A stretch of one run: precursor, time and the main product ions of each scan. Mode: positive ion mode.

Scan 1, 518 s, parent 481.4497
mz_values: [156.9942, 227.1336, 253.9740, 259.0581, 276.0214, 277.0561, 278.0150, 278.9973, 305.1732, 327.1881, 331.1035, 335.0706, 343.0401, 347.2071, 348.1634, 351.1907, 365.1504, 369.0625, 378.1281, 419.1857, 425.2978, 434.1116, 435.1070, 436.1072, 437.2456, 438.1443, 444.0808, 446.1935, 447.2856, 449.1405, 452.2821, 462.2675, 463.1412, 463.4329, 464.1113, 465.1948]
intensity_values: [9.1, 3.9, 5.7, 4.2, 8.3, 100.0, 23.4, 7.9, 3.8, 6.3, 3.4, 6.6, 3.4, 4.8, 5.0, 7.9, 11.2, 3.8, 3.6, 4.8, 4.5, 5.2, 7.3, 4.1, 8.8, 4.0, 4.0, 4.2, 6.9, 3.7, 4.7, 20.6, 13.7, 3.3, 9.0, 9.5]

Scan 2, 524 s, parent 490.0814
mz_values: [156.9244, 188.0229, 205.1692, 222.0352, 224.0478, 267.0812, 268.0377, 269.0237, 284.0436, 285.0187, 286.0070, 380.1884, 381.2339, 455.2574, 472.1490, 473.1857, 474.1991]
intensity_values: [2.7, 4.1, 3.1, 2.7, 3.3, 3.3, 100.0, 10.7, 5.7, 4.8, 5.6, 6.1, 2.4, 2.1, 62.8, 23.7, 2.2]

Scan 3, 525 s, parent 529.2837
mz_values: [265.0538, 290.0895, 305.9701, 307.1791, 308.0120, 323.0753, 324.0848, 325.1161, 326.0764, 327.1030, 347.1100, 361.1678, 369.0692, 374.0505, 394.1088, 397.0897, 407.2291, 415.0718, 418.9916, 423.1852, 424.0265, 453.1276, 457.0710, 469.1442, 484.0811, 484.2708, 484.5836, 485.3382, 493.1497, 494.3279, 495.9819, 510.1835, 510.7903, 511.1753, 512.2391, 513.1020]
intensity_values: [4.9, 5.5, 5.2, 6.4, 7.1, 6.5, 20.1, 100.0, 21.2, 11.5, 6.1, 6.2, 4.8, 5.6, 10.2, 11.6, 8.2, 10.3, 5.7, 5.2, 7.0, 7.2, 4.7, 8.0, 8.1, 4.8, 5.3, 5.3, 6.3, 5.8, 11.7, 37.0, 8.1, 17.9, 20.0, 13.3]

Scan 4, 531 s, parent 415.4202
mz_values: [117.0994, 119.0683, 120.0787, 126.9885, 128.9594, 133.0264, 134.0062, 144.9996, 235.0503, 246.9435, 257.0439, 258.9800, 261.8656, 268.2403, 276.9807, 279.0664, 292.9984, 295.0262, 296.1564, 340.2406, 350.9755, 354.3965, 369.9913, 371.1212, 379.0869, 386.9859, 387.1882, 396.2570, 397.0768, 397.9386, 398.1944, 407.0779]
intensity_values: [3.8, 100.0, 6.8, 6.8, 2.1, 12.6, 7.8, 2.9, 2.3, 6.2, 2.6, 4.0, 2.2, 2.0, 10.0, 6.5, 2.9, 29.2, 2.5, 3.1, 3.0, 2.1, 2.9, 2.6, 3.1, 2.3, 3.4, 3.6, 14.3, 3.8, 2.2, 3.2]

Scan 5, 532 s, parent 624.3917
mz_values: [358.1012, 359.1096, 376.1204, 402.0767, 403.1358, 420.0556, 421.0787, 580.2531]
intensity_values: [37.3, 13.5, 4.9, 11.1, 3.9, 100.0, 18.3, 3.2]

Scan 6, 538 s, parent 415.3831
mz_values: [119.0227, 120.0545, 127.0372, 133.0576, 145.1197, 151.0513, 225.1716, 246.9835, 250.9774, 259.0196, 271.2046, 277.0341, 279.0504, 280.0717, 281.1404, 290.0912, 293.0374, 295.0074, 300.9489, 322.0191, 323.2881, 355.1266, 357.1797, 368.0077, 370.2033, 371.4290, 387.0148, 387.9735, 396.2362, 397.0620, 397.2556, 398.1814, 398.3486, 399.0743, 404.6958, 405.0026]
intensity_values: [100.0, 8.1, 9.5, 9.9, 3.3, 6.7, 6.6, 5.2, 3.4, 3.2, 4.9, 11.3, 4.9, 3.1, 4.4, 4.0, 5.7, 32.5, 2.9, 4.2, 4.0, 4.3, 3.2, 3.5, 4.3, 3.6, 7.0, 4.9, 6.0, 7.1, 4.2, 4.1, 3.8, 3.7, 9.0, 3.3]

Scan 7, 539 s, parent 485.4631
mz_values: [157.0140, 281.0745, 282.0568, 283.0225, 361.1998, 467.2090]
intensity_values: [11.0, 100.0, 14.7, 3.0, 3.3, 2.2]

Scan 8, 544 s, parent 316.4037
mz_values: [109.0550, 133.0653, 135.1014, 147.0230, 233.2141, 237.1684, 238.1669, 250.2260, 251.2043, 262.1837, 263.2122, 280.2098, 281.1975, 298.1947, 299.2023]
intensity_values: [3.1, 2.7, 3.4, 2.2, 4.4, 4.5, 2.2, 5.1, 5.3, 5.8, 4.9, 71.7, 14.5, 100.0, 17.0]

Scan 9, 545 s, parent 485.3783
mz_values: [157.0516, 261.9888, 263.0422, 279.0741, 280.0704, 281.0595, 282.0387, 283.0438, 286.9326, 287.1047, 292.0535, 294.7717, 323.7171, 340.8714, 347.0420, 349.0375, 361.2289, 365.1911, 366.0130, 386.1372, 403.1310, 404.1368, 423.0658, 432.1720, 439.1710, 440.1656, 441.1764, 442.1243, 443.0500, 449.0987, 452.0551, 454.2852, 466.2061, 467.2286, 468.2480, 469.2018]
intensity_values: [9.7, 15.4, 6.0, 6.7, 52.4, 100.0, 26.0, 20.5, 5.5, 3.3, 2.5, 2.7, 5.0, 3.1, 3.0, 2.7, 9.0, 2.6, 3.0, 3.4, 3.7, 2.9, 3.7, 2.5, 3.6, 3.9, 3.2, 2.5, 2.5, 3.6, 2.6, 2.9, 11.1, 9.7, 10.2, 9.9]

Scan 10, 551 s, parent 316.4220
mz_values: [109.0804, 119.0119, 119.9597, 125.0382, 133.1603, 135.1184, 233.1723, 237.1403, 250.1960, 254.1235, 262.1810, 263.1507, 268.1314, 269.0483, 280.2278, 281.2292, 297.0695, 298.2283, 299.2459]
intensity_values: [4.5, 3.2, 2.5, 2.5, 2.0, 3.3, 5.8, 2.3, 6.2, 2.8, 8.8, 6.8, 3.1, 2.8, 70.2, 11.9, 5.4, 100.0, 14.3]

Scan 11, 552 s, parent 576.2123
mz_values: [255.1237, 257.0076, 283.1312, 301.2252, 339.0932, 361.1842, 370.1004, 371.2140, 372.0821, 379.1945, 389.1840, 395.1039, 397.2636, 407.2197, 408.2479, 423.2420, 424.2252, 425.2223, 426.2429, 434.0750, 434.9855, 443.2384, 444.2265, 462.1779, 475.0554, 501.3648, 511.4713, 529.9151, 540.1523, 543.2427, 556.1185, 556.2972, 557.2285, 558.1556, 558.3615, 559.1195]
intensity_values: [3.6, 3.9, 10.2, 5.8, 14.6, 4.3, 5.3, 18.8, 13.8, 3.6, 14.6, 5.0, 10.0, 33.8, 8.1, 4.6, 4.0, 100.0, 35.9, 8.3, 4.8, 24.9, 8.4, 5.4, 3.4, 4.2, 4.9, 3.5, 5.2, 7.7, 6.8, 4.7, 20.0, 27.1, 4.1, 9.0]

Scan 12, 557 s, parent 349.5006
mz_values: [113.0690, 145.0408, 146.1363, 163.0249, 237.2177, 239.0216, 270.9283, 278.1709, 285.1710, 291.0739, 296.2388, 313.0607, 314.1671, 315.1314, 331.1610, 332.2032]
intensity_values: [32.7, 100.0, 6.8, 2.1, 5.9, 2.4, 2.0, 3.5, 2.5, 2.6, 2.1, 2.8, 12.4, 2.0, 14.7, 16.2]

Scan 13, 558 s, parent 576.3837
mz_values: [221.0061, 227.0206, 228.1808, 253.1139, 255.0557, 256.0079, 268.0284, 283.0605, 294.0597, 339.0961, 371.0986, 372.0737, 374.1011, 379.2693, 406.1981, 407.2384, 408.3037, 424.2258, 425.2283, 426.2529, 430.1757, 442.1659, 443.1848, 463.2366, 464.0222, 469.2408, 473.9920, 532.1893, 533.1499, 540.1521, 541.2446, 543.2589, 546.1776, 557.2036, 558.2023, 559.2619]
intensity_values: [11.0, 14.2, 14.2, 25.6, 10.7, 10.4, 23.0, 11.7, 10.4, 22.3, 65.9, 33.9, 53.9, 21.8, 19.8, 44.7, 10.9, 32.6, 100.0, 36.4, 16.6, 30.0, 40.5, 13.6, 14.8, 12.1, 10.5, 16.3, 12.2, 30.2, 17.4, 12.2, 23.1, 85.0, 94.0, 24.2]

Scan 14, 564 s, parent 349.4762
mz_values: [113.0589, 143.8732, 144.9906, 146.1472, 146.9279, 173.2089, 183.0897, 198.9903, 209.0301, 210.9376, 223.0527, 223.9695, 225.9452, 235.9182, 237.0780, 238.9889, 249.1303, 249.9815, 250.9176, 251.8976, 264.9947, 286.1469, 291.0052, 292.0618, 296.2247, 302.0879, 312.9601, 313.2175, 314.1099, 316.0531, 320.0786, 329.1955, 330.0450, 331.0579, 331.9273, 332.1305]
intensity_values: [13.3, 6.3, 39.5, 6.3, 5.8, 5.2, 7.7, 6.7, 8.6, 10.6, 5.7, 5.0, 5.1, 8.0, 5.5, 5.5, 8.4, 5.4, 16.1, 6.1, 7.9, 11.3, 12.5, 6.9, 5.7, 5.7, 6.5, 5.0, 9.3, 6.1, 8.0, 11.2, 100.0, 99.8, 8.3, 20.2]

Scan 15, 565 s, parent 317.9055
mz_values: [120.0729, 121.0741, 123.0175, 159.1154, 207.1154, 211.1787, 217.1471, 242.2094, 243.1095, 245.0844, 252.2285, 254.2096, 264.2603, 265.1792, 270.2281, 272.1708, 280.1543, 280.2352, 281.0674, 282.2211, 283.2446, 298.1378, 299.0800, 300.2332, 301.1776]
intensity_values: [2.5, 2.4, 2.5, 2.9, 2.4, 2.4, 2.2, 3.4, 3.9, 2.7, 5.5, 4.1, 3.9, 8.3, 15.3, 2.2, 9.6, 2.3, 9.0, 68.0, 8.9, 11.3, 12.1, 100.0, 14.3]

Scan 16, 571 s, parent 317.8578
mz_values: [105.9394, 113.0429, 114.0562, 121.0887, 123.1276, 134.9721, 147.1781, 149.0251, 159.9592, 161.0529, 175.0848, 176.9680, 179.1152, 187.0529, 198.9904, 205.0758, 219.0404, 233.1258, 240.0530, 243.0518, 244.8655, 251.2718, 257.1396, 262.2091, 265.1065, 271.1581, 273.0533, 280.2095, 281.1718, 282.1982, 283.2936, 283.9675, 298.2420, 299.1772, 300.2135, 301.1793]
intensity_values: [2.8, 100.0, 2.4, 6.4, 4.5, 2.1, 2.5, 10.4, 3.5, 3.7, 3.6, 2.7, 3.5, 2.1, 2.3, 4.1, 2.5, 4.6, 4.5, 5.9, 2.3, 4.2, 12.2, 5.3, 3.2, 9.1, 2.4, 14.7, 15.3, 54.6, 3.9, 7.3, 31.0, 22.1, 75.7, 5.5]

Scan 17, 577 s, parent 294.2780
mz_values: [105.9904, 107.0712, 109.1108, 119.0242, 121.0489, 123.0517, 132.9905, 134.9358, 137.1776, 142.0217, 144.9617, 149.0185, 150.1442, 151.0079, 157.1154, 159.0177, 161.0745, 165.0586, 171.0696, 175.1701, 178.9909, 191.1103, 219.1157, 224.1153, 231.1972, 233.9593, 241.1234, 257.1227, 259.0773, 264.2572, 265.1495, 266.2708, 274.2536, 275.1820, 276.2369, 277.1635]
intensity_values: [4.6, 11.3, 8.3, 11.6, 19.5, 7.6, 9.6, 8.7, 11.2, 10.2, 7.0, 7.9, 5.0, 8.0, 6.7, 5.4, 10.7, 12.7, 5.9, 6.3, 6.3, 12.0, 4.7, 6.1, 10.1, 8.0, 8.7, 7.1, 30.2, 56.7, 12.7, 7.4, 6.7, 41.7, 100.0, 37.1]

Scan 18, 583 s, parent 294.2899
mz_values: [107.0250, 109.0557, 125.1069, 131.0387, 133.0556, 135.1100, 137.0417, 146.9996, 149.0460, 151.0885, 157.0400, 159.1037, 165.0434, 167.0532, 173.1131, 175.0420, 177.0517, 179.0583, 187.0749, 191.1132, 193.0182, 197.1347, 201.0542, 219.0915, 233.0978, 247.1416, 248.0724, 251.1143, 257.0814, 259.1456, 264.1787, 265.1629, 274.1808, 275.1353, 276.1220, 277.1390]
intensity_values: [6.7, 8.7, 5.1, 8.6, 9.4, 6.7, 22.5, 4.6, 6.2, 11.8, 4.0, 6.3, 5.8, 5.3, 14.6, 6.8, 8.6, 4.4, 4.5, 10.9, 4.5, 7.3, 5.8, 14.7, 3.9, 7.6, 7.7, 9.9, 10.0, 5.0, 10.7, 5.0, 5.4, 100.0, 35.4, 14.6]

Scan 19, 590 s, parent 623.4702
mz_values: [241.0822, 305.1782, 336.8967, 350.9942, 351.2368, 352.0999, 369.0744, 370.1312, 402.1155, 418.9933, 423.1477, 424.1627, 435.1408, 441.2154, 442.0952, 475.0219, 477.1704, 478.1391, 489.2094, 495.1826, 496.1299, 496.4446, 508.1462, 520.6155, 521.7094, 551.1346, 552.0452, 552.4203, 553.1307, 565.1785, 569.0899, 569.2162, 570.1436, 571.1100, 606.3616]
intensity_values: [3.5, 3.7, 2.9, 4.4, 4.9, 10.1, 46.5, 3.3, 2.5, 3.5, 100.0, 20.9, 5.4, 16.5, 4.3, 4.6, 50.4, 11.9, 3.3, 44.6, 13.6, 2.4, 2.1, 4.9, 5.4, 68.9, 15.3, 4.9, 5.1, 2.3, 30.9, 7.4, 24.2, 4.6, 5.5]

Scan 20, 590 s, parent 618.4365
mz_values: [200.9985, 329.1721, 401.1247, 402.0979, 511.1076, 529.1028, 530.0745, 583.2316, 584.2606, 601.1591, 602.1600, 603.1543]
intensity_values: [8.9, 4.1, 14.1, 4.1, 2.9, 22.6, 7.2, 3.0, 2.7, 100.0, 27.7, 5.6]

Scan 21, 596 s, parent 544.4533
mz_values: [160.1155, 190.9907, 201.1157, 237.2093, 239.0491, 245.0221, 250.9595, 265.1777, 267.0412, 269.0417, 270.1024, 281.0217, 284.2716, 287.0788, 288.2406, 294.9288, 340.9597, 365.1355, 376.2258, 380.3344, 383.0918, 393.1779, 393.4362, 394.2141, 395.1470, 401.9290, 410.3634, 411.2133, 412.2422, 479.2091, 489.1781, 507.0846, 512.8665, 513.3968, 525.5488, 526.3544]
intensity_values: [8.0, 14.1, 8.0, 14.3, 9.2, 11.7, 15.1, 8.5, 20.2, 27.6, 30.4, 10.8, 10.0, 25.2, 10.2, 6.9, 7.9, 14.7, 8.2, 14.6, 17.6, 97.0, 18.1, 7.8, 8.9, 10.6, 16.4, 100.0, 50.3, 12.3, 11.6, 13.7, 8.0, 7.0, 7.6, 37.2]

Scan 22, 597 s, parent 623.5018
mz_values: [295.0634, 369.0589, 377.1664, 418.1460, 418.9241, 419.8349, 420.1349, 421.2206, 423.1436, 424.0835, 441.2849, 458.1047, 477.1555, 478.2451, 495.2254, 503.2092, 505.9532, 543.0844, 545.1809, 551.1614, 552.0967, 557.7096, 563.1880, 564.0189, 568.0145, 569.1525, 580.4097, 586.3378, 587.2216, 591.0687, 594.2895, 604.1963, 605.2913, 606.3361, 607.1508, 621.2952]
intensity_values: [2.3, 6.0, 3.1, 3.3, 2.2, 2.2, 3.1, 5.2, 14.1, 6.4, 2.9, 2.2, 8.4, 4.6, 8.4, 2.2, 2.7, 2.2, 2.2, 13.5, 3.5, 3.3, 4.6, 2.3, 2.8, 13.8, 2.3, 2.4, 3.5, 3.5, 3.1, 10.1, 5.5, 5.5, 3.9, 100.0]

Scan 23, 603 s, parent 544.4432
mz_values: [198.0946, 211.0248, 213.0396, 267.0352, 269.1355, 309.1670, 312.2158, 340.1461, 341.0457, 351.1458, 355.2403, 365.2832, 374.1591, 375.2509, 391.2325, 392.2820, 393.2411, 394.2420, 395.1899, 409.1899, 409.3683, 410.1944, 411.2314, 412.2582, 413.2745, 506.4138, 508.0912, 510.2389, 512.1492, 524.1165, 524.3326, 525.2184, 526.1958, 526.6229, 527.2021, 528.2681]
intensity_values: [6.2, 8.2, 8.8, 10.5, 8.9, 13.4, 11.0, 15.9, 9.5, 9.3, 8.6, 7.4, 7.8, 19.7, 21.8, 64.2, 100.0, 32.2, 18.1, 37.1, 8.3, 80.2, 63.3, 38.6, 41.4, 7.9, 7.1, 7.0, 6.6, 6.7, 7.5, 37.9, 36.5, 7.4, 23.7, 11.7]

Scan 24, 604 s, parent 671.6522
mz_values: [374.2167, 375.1504, 449.2048, 451.1949, 466.1794, 467.2043, 468.2111, 469.2461, 500.2493, 591.1071, 610.2607, 612.1464, 634.2092, 635.1087, 652.2854, 653.2990, 654.2998, 655.3073]
intensity_values: [2.6, 3.0, 3.5, 9.2, 7.3, 100.0, 25.7, 14.6, 2.1, 2.6, 3.1, 3.0, 3.8, 2.4, 5.1, 7.2, 7.6, 2.4]

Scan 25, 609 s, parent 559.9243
mz_values: [171.0537, 239.0110, 257.1157, 267.0672, 285.0806, 321.1718, 325.2863, 327.0594, 353.1804, 354.0974, 355.2028, 381.2899, 382.2650, 391.2529, 392.2283, 407.2160, 408.2280, 409.2434, 410.2154, 425.2621, 426.2272, 427.2208, 428.2504, 434.1569, 445.2211, 496.2900, 502.9488, 528.4595, 535.0427, 540.1509, 540.3273, 541.2518, 542.1487, 542.3803, 542.7014, 543.2458]
intensity_values: [4.0, 4.6, 3.8, 8.1, 4.3, 3.3, 3.9, 3.1, 3.7, 4.0, 4.1, 8.0, 3.4, 36.4, 21.7, 33.3, 9.6, 40.3, 6.0, 22.2, 4.7, 100.0, 28.5, 5.0, 10.0, 7.3, 3.3, 4.2, 5.5, 13.8, 3.3, 6.9, 26.2, 4.8, 4.8, 14.8]

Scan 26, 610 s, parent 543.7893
mz_values: [251.1621, 256.9801, 262.9916, 267.1048, 269.0914, 285.1005, 286.1001, 307.2020, 309.2057, 365.2173, 366.2038, 373.2391, 374.2754, 375.2560, 376.2177, 381.3217, 391.2268, 392.2444, 393.1822, 394.1954, 402.1512, 409.2080, 410.2047, 411.2136, 412.3066, 417.4991, 418.1387, 419.1181, 420.1756, 472.1431, 487.7092, 508.1395, 524.1787, 525.1836, 526.2547, 527.2541]
intensity_values: [7.8, 7.5, 4.7, 19.9, 4.5, 30.5, 10.5, 5.2, 5.6, 5.0, 4.6, 4.9, 4.4, 19.1, 8.4, 4.8, 65.4, 33.0, 43.9, 11.1, 4.8, 100.0, 27.6, 33.8, 7.7, 7.4, 91.3, 24.1, 8.3, 5.0, 4.4, 8.2, 21.9, 11.2, 21.3, 17.9]

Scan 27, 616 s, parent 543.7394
mz_values: [208.9943, 241.0285, 248.0540, 249.1630, 251.1647, 267.0667, 269.0612, 285.1377, 286.2196, 297.1638, 308.1127, 337.0801, 348.2188, 349.1626, 365.2535, 374.1969, 375.2542, 376.2584, 391.2036, 392.1977, 393.2561, 394.2287, 409.2328, 410.1588, 411.2516, 412.2144, 418.1208, 419.1140, 482.2507, 508.1332, 524.3033, 525.1476, 525.3271, 526.2539, 527.0900, 527.3060]
intensity_values: [5.3, 5.3, 7.4, 6.8, 14.1, 21.6, 15.4, 19.7, 7.5, 6.2, 6.2, 5.5, 5.3, 10.8, 8.3, 7.7, 72.3, 24.1, 58.7, 18.1, 76.7, 18.6, 67.1, 14.5, 100.0, 14.4, 98.8, 20.7, 7.3, 7.8, 20.4, 11.2, 6.8, 80.5, 15.7, 5.3]

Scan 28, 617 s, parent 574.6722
mz_values: [299.1603, 371.2005, 395.2689, 423.2452, 424.2343, 441.2243, 442.2132, 443.1868, 459.1730, 558.2167, 559.2147]
intensity_values: [2.8, 2.4, 4.0, 25.9, 6.4, 100.0, 28.5, 2.4, 2.1, 4.4, 3.9]

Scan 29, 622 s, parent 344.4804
mz_values: [102.0929, 120.0910, 121.0482, 244.8846, 282.3190, 283.2672, 300.2762, 301.2922, 327.0942]
intensity_values: [46.3, 100.0, 3.8, 2.3, 5.0, 2.5, 91.8, 14.1, 2.8]

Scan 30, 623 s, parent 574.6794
mz_values: [215.0864, 229.1533, 239.0387, 244.0343, 281.1136, 283.0962, 299.0660, 303.1301, 315.2135, 317.0724, 353.1501, 367.2850, 369.0764, 370.0659, 371.1280, 379.1506, 395.2697, 405.1972, 407.2856, 423.2280, 424.3037, 425.2344, 432.0563, 441.2109, 442.2088, 443.3066, 450.0172, 484.3939, 515.1938, 540.1943, 541.2712, 555.2761, 556.1595, 556.6033, 557.1428, 558.2322]
intensity_values: [6.1, 7.4, 6.8, 97.7, 6.0, 16.8, 6.1, 7.1, 6.8, 5.9, 8.6, 6.8, 8.4, 8.1, 7.0, 5.4, 18.7, 8.9, 14.4, 90.9, 16.5, 37.2, 5.6, 100.0, 24.8, 9.9, 10.6, 8.4, 5.7, 5.6, 7.2, 21.4, 40.4, 8.5, 7.2, 38.6]

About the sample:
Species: Fungi
Mass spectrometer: amaZon X
Study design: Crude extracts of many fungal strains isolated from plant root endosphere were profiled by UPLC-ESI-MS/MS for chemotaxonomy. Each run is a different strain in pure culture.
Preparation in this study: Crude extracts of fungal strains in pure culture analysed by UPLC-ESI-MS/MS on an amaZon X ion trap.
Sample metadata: material: crude extract of pure fungal culture; setting: root endosphere isolate; method: UPLC-ESI-MS/MS, amaZon X
Title: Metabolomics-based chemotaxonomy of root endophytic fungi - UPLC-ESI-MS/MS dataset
